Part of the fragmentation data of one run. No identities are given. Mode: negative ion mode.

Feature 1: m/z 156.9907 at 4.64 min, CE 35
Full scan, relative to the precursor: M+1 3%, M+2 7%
{59.0135, 100}

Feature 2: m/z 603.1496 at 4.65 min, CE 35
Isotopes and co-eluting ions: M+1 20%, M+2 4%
{133.0154, 2};{150.0417, 43};{151.0451, 3};{152.9957, 4};{171.0061, 2}
{245.0429, 19};{246.0465, 2};{282.0840, 100};{283.0876, 7};{284.0896, 4}
{320.0576, 16}

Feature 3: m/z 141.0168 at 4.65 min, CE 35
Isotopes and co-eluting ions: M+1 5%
{59.0135, 100}

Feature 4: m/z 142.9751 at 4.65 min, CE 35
{59.0135, 100}

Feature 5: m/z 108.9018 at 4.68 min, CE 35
{50.6408, 96};{52.3314, 92};{54.6995, 97};{72.1401, 98};{72.3509, 89}
{89.7805, 100};{94.7347, 98}

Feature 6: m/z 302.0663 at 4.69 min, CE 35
{69.0783, 20};{75.9598, 19};{78.9585, 34};{80.9163, 85};{84.0523, 17}
{135.0309, 100};{135.1763, 20};{149.9837, 22};{150.0004, 27};{150.0087, 27}
{152.9950, 46};{153.8636, 19};{245.0426, 53};{267.0732, 45}

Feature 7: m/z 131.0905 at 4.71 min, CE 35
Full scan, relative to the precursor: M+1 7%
{84.0079, 13};{110.9908, 13};{131.0901, 100}

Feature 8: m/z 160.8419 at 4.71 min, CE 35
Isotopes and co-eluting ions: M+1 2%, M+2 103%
{65.3493, 13};{69.1118, 13};{82.4084, 11};{85.0288, 13};{92.4386, 13}
{94.3684, 12};{107.7989, 11};{111.7967, 13};{121.5393, 13};{124.6440, 12}
{149.0845, 11};{149.3542, 17};{151.2381, 12};{160.8418, 100}

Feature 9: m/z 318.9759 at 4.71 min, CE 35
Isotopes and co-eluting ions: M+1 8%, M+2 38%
{78.9587, 21};{92.9275, 3};{108.0199, 8};{133.0151, 21};{134.0186, 5}
{150.0417, 100};{151.0260, 9};{151.0387, 6};{151.0451, 17};{152.9954, 34}
{171.0061, 11};{245.0428, 46};{282.0841, 41};{283.0875, 19}

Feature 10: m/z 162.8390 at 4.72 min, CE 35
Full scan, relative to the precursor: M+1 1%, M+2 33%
{61.9880, 15};{149.9817, 20};{149.9896, 25};{150.0059, 18};{162.8390, 100}

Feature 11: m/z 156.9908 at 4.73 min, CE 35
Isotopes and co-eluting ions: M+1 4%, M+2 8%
{59.0135, 100}

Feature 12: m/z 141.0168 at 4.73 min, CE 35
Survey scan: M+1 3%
{59.0135, 100}

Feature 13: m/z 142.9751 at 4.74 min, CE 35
{59.0135, 100}

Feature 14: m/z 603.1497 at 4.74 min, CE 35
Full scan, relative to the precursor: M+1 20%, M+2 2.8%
{150.0417, 48};{151.0451, 2};{152.9953, 4};{245.0429, 17};{246.0466, 3}
{282.0840, 100};{283.0875, 10};{284.0892, 5};{320.0574, 16}

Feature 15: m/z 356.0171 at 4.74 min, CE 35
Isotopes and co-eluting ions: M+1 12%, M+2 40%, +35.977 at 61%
{80.9456, 4};{91.1195, 3};{105.8863, 4};{108.0198, 6};{133.0149, 20}
{134.8938, 8};{135.0296, 7};{150.0417, 100};{182.0769, 3};{209.0209, 3}
{246.0390, 4};{282.0840, 72}

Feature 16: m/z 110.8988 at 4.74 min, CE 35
{73.0921, 100};{74.9603, 91};{90.0199, 97}

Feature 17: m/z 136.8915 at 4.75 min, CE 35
{53.0177, 9};{56.9668, 10};{77.0525, 11};{99.9252, 31};{136.8912, 100}

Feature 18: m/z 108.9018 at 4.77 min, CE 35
{53.1579, 96};{63.0206, 100};{71.4754, 91};{90.2294, 91};{104.5879, 96}

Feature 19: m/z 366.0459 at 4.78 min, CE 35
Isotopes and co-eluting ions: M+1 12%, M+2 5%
{101.0239, 5};{122.1329, 3};{133.0152, 17};{145.0137, 5};{150.0417, 100}
{204.1342, 3};{282.0842, 55};{355.0202, 3}

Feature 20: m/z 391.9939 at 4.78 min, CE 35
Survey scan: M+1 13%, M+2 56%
{69.0625, 3};{94.9246, 6};{108.9016, 100};{132.1662, 3};{149.9759, 4}
{149.9998, 5};{150.0086, 4};{150.0415, 13};{152.9952, 12};{245.0425, 18}
{282.0840, 20};{327.6639, 4};{365.0659, 4}

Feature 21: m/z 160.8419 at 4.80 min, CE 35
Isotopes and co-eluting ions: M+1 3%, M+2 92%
{52.1410, 8};{59.0134, 22};{71.0134, 19};{83.2585, 9};{94.2392, 9}
{105.6559, 10};{117.7033, 9};{133.3779, 11};{160.8416, 100}

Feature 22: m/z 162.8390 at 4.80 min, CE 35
{57.6968, 13};{63.6686, 16};{67.6292, 13};{82.6820, 12};{104.7114, 13}
{136.4749, 13};{139.7572, 14};{141.0574, 13};{143.6590, 12};{146.9394, 15}
{162.8387, 100}

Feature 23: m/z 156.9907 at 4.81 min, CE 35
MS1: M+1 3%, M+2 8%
{59.0135, 100}

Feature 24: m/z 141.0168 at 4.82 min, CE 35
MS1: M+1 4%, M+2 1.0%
{59.0135, 100}

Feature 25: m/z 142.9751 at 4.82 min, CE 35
{59.0135, 100}

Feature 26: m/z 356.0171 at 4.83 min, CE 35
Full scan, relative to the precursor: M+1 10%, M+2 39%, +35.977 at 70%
{64.9273, 4};{67.0117, 4};{110.8986, 4};{133.0152, 22};{134.8941, 8}
{142.0072, 4};{150.0416, 100};{282.0840, 74}

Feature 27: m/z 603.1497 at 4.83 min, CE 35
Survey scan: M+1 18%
{150.0417, 39};{151.0449, 2};{245.0426, 6};{282.0840, 100};{283.0877, 8}
{284.0888, 5};{320.0575, 16}

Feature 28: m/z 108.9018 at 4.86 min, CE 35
{57.5690, 92};{59.8984, 85};{61.0429, 88};{70.8434, 100};{83.3099, 83}
{84.6038, 93}

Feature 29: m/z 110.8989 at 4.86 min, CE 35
{65.9958, 85};{105.9318, 100};{106.9164, 85}

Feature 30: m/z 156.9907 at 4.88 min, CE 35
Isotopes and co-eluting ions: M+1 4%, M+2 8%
{59.0135, 100}

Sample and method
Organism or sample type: Vibrio cholerae
Acquired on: Thermo Fusion Orbitrap
Method: hilic neg
Strain: N16961 background
Material: bacterial cells
Sample: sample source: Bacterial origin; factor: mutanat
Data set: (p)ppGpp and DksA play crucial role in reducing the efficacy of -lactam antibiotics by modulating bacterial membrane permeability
